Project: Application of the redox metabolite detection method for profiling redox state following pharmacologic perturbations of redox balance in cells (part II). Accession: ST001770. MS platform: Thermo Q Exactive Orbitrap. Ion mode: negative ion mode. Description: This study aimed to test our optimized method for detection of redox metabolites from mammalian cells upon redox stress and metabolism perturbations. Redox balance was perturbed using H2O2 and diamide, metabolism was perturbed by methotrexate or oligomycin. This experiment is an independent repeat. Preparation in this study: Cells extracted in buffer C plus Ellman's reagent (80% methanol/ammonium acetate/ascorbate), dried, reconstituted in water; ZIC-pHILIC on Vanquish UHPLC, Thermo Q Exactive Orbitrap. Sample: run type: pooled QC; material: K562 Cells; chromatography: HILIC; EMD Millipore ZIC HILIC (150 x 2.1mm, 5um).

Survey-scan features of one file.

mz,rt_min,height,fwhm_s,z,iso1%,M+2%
448.790,20.30,5.2e4,18,-,-,-
326.852,20.32,1.4e5,19,-,-,-
216.931,20.32,5.5e4,20,-,-,-
262.878,20.32,4.6e4,24,-,-,-
504.757,20.32,4.1e4,10,-,-,-
178.934,20.32,4.0e4,24,-,-,-
204.913,20.36,4.3e5,31,1,4,-
366.845,20.36,7.9e4,20,-,-,-
282.903,20.36,5.2e4,30,-,-,-
432.817,20.36,3.7e4,19,-,-,-
100.986,20.39,3.4e5,11,-,-,-
262.903,20.39,6.5e4,24,-,-,-
344.852,20.39,5.4e4,23,-,-,-
240.890,20.39,4.0e4,29,-,-,-
244.906,20.43,2.0e5,31,-,-,-
73.030,20.54,3.1e5,28,-,-,-
96.970,20.54,1.7e5,100,-,-,-
238.889,20.54,7.4e4,23,-,-,-
94.993,20.57,4.6e5,18,-,-,-
310.878,20.57,1.0e5,33,-,-,-
410.824,20.57,3.7e4,27,-,-,-
117.019,20.79,1.5e5,85,-,-,-
